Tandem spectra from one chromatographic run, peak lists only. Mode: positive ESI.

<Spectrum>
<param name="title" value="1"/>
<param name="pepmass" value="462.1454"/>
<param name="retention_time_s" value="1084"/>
<data>
<peak mz="341.005" intensity="152"/>
<peak mz="341.015" intensity="201"/>
<peak mz="429.067" intensity="98"/>
<peak mz="429.094" intensity="250"/>
<peak mz="445.103" intensity="402"/>
<peak mz="445.112" intensity="701"/>
<peak mz="445.118" intensity="902"/>
<peak mz="445.133" intensity="549"/>
<peak mz="462.144" intensity="1000"/>
</data>
</Spectrum>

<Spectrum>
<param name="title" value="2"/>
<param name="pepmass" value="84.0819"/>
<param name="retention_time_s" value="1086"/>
<data>
<peak mz="84.041" intensity="97"/>
<peak mz="84.082" intensity="1000"/>
<peak mz="84.086" intensity="343"/>
</data>
</Spectrum>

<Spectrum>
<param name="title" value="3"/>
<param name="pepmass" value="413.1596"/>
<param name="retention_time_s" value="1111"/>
<data>
<peak mz="59.060" intensity="667"/>
<peak mz="413.165" intensity="1000"/>
</data>
</Spectrum>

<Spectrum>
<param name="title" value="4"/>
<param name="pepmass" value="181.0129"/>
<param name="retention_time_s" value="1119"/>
<data>
<peak mz="98.973" intensity="938"/>
<peak mz="98.977" intensity="739"/>
<peak mz="139.997" intensity="892"/>
<peak mz="140.002" intensity="1000"/>
<peak mz="140.005" intensity="830"/>
</data>
</Spectrum>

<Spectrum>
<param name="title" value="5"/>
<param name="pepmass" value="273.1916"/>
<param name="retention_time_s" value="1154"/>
<data>
<peak mz="59.068" intensity="500"/>
<peak mz="169.194" intensity="500"/>
<peak mz="231.126" intensity="500"/>
<peak mz="256.160" intensity="500"/>
<peak mz="256.246" intensity="214"/>
<peak mz="273.195" intensity="1000"/>
</data>
</Spectrum>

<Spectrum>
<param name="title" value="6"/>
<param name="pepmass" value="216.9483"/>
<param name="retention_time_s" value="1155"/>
<data>
<peak mz="98.976" intensity="356"/>
<peak mz="98.984" intensity="140"/>
<peak mz="111.119" intensity="217"/>
<peak mz="157.033" intensity="140"/>
<peak mz="158.003" intensity="140"/>
<peak mz="158.011" intensity="1000"/>
<peak mz="158.015" intensity="643"/>
<peak mz="159.070" intensity="140"/>
<peak mz="199.169" intensity="140"/>
<peak mz="216.946" intensity="287"/>
</data>
</Spectrum>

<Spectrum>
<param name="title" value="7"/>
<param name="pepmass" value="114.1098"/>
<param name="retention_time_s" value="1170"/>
<data>
<peak mz="55.062" intensity="244"/>
<peak mz="68.055" intensity="244"/>
<peak mz="69.038" intensity="244"/>
<peak mz="69.071" intensity="244"/>
<peak mz="72.046" intensity="244"/>
<peak mz="72.086" intensity="244"/>
<peak mz="77.047" intensity="244"/>
<peak mz="79.054" intensity="244"/>
<peak mz="96.082" intensity="244"/>
<peak mz="114.108" intensity="1000"/>
</data>
</Spectrum>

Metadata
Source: Homo sapiens
Preparation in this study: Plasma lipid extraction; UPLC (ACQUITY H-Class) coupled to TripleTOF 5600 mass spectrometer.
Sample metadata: material: plasma
Study: Comparable plasma lipid changes in patients with high-grade cervical intraepithelial neoplasia and patients with cervical cancer
